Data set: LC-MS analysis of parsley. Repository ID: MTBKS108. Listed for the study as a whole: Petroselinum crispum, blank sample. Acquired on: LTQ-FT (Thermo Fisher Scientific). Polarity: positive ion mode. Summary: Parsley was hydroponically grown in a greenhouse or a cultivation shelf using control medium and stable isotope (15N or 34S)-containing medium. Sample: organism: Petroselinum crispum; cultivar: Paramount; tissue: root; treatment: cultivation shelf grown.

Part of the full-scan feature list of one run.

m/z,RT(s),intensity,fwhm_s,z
658.4298,5225,7.3e4,27,-
552.4389,5225,6.9e4,16,-
962.2381,5225,6.8e4,29,-
526.1337,5225,6.5e4,12,-
1039.8029,5225,5.7e4,31,1
441.9541,5225,3.6e4,11,-
409.2195,5225,3.5e4,26,-
380.9966,5225,3.4e4,14,-
623.4115,5225,3.3e4,20,-
856.5734,5225,3.0e4,17,1
647.4128,5225,2.8e4,30,-
1348.9045,5225,2.5e4,26,-
864.5772,5225,2.5e4,20,-
519.5849,5225,2.3e4,26,2
560.7563,5225,2.3e4,29,-
767.5230,5225,2.1e4,26,-
561.6318,5225,2.1e4,27,-
960.9529,5225,2.0e4,16,-
727.7509,5225,2.0e4,27,-
380.2388,5225,2.0e4,8,-
743.5085,5225,2.0e4,19,-
725.4984,5225,1.9e4,24,-
769.5695,5225,1.9e4,14,-
371.2383,5225,1.9e4,29,-
416.2603,5225,1.8e4,27,-
617.3870,5225,1.6e4,18,-
842.5187,5225,1.6e4,27,-
450.7862,5225,1.5e4,29,-
613.8496,5226,7.5e4,14,-
591.3865,5226,6.5e4,26,-
797.5355,5226,4.6e4,24,-
411.3065,5226,4.4e4,24,-
988.6480,5226,4.0e4,22,-
615.4063,5226,3.7e4,29,-
694.5030,5226,3.6e4,24,-
951.6171,5226,3.5e4,24,1
1013.7217,5226,3.3e4,22,-
483.7204,5226,3.0e4,27,-
786.5195,5226,2.9e4,27,-
897.6538,5226,2.8e4,20,-
1455.0303,5226,2.7e4,17,-
428.2604,5226,2.6e4,29,-
599.4081,5226,2.6e4,9,-
612.3948,5226,2.6e4,20,-
751.7677,5226,2.6e4,19,-
520.3364,5226,2.4e4,20,-
697.5024,5226,2.4e4,24,-
453.2595,5226,2.2e4,24,-
563.3706,5226,2.2e4,26,-
480.1693,5226,2.0e4,24,-
562.5099,5226,2.0e4,27,-
517.3435,5226,1.9e4,33,-
1031.7314,5226,1.8e4,26,-
581.3697,5226,1.8e4,11,-
799.6381,5226,1.7e4,17,-
1007.7112,5226,1.7e4,17,-
750.9830,5226,1.6e4,22,-
709.4818,5228,4.8e4,11,-
452.3333,5228,3.4e4,35,-
602.4020,5228,2.8e4,24,-
731.4521,5228,2.4e4,27,-
845.0725,5228,2.4e4,25,-
502.2318,5228,1.9e4,15,-
1057.8129,5230,2.6e4,27,1
745.5495,5230,2.5e4,10,-
480.3967,5230,2.5e4,13,-
409.2269,5230,2.1e4,12,-
700.5213,5230,1.9e4,33,-
856.6702,5231,3.6e4,23,-
863.5524,5231,3.3e4,16,-
259.1701,5233,4.6e4,21,1
690.5652,5233,2.9e4,9,-
552.4553,5233,2.8e4,13,-
736.6013,5233,2.0e4,9,-
441.9648,5233,1.6e4,15,-
379.2056,5234,2.2e4,15,-
899.5518,5234,1.9e4,15,-
319.1917,5234,1.8e4,17,-
789.2136,5234,1.7e4,9,-
797.6317,5236,1.1e5,31,1
463.2827,5236,3.4e4,15,1
519.3496,5236,3.1e4,14,-
857.6711,5236,2.3e4,17,-
603.3716,5236,2.0e4,18,-
864.5576,5236,1.9e4,14,-
917.5630,5236,1.6e4,17,-
815.6424,5238,6.3e4,23,1
690.5555,5238,1.6e4,17,-
424.2712,5240,7.0e4,16,1
657.3819,5240,2.9e4,14,1
675.3922,5242,3.3e4,14,1
482.2769,5242,1.9e4,21,-
447.2545,5245,2.8e4,22,-
923.4453,5245,2.7e4,17,1
611.2301,5245,2.2e4,13,1
696.3049,5245,1.9e4,13,1
535.3036,5245,1.8e4,21,1
355.1916,5245,1.8e4,22,-
473.2161,5247,8.2e4,22,1
489.1900,5247,7.2e4,18,1
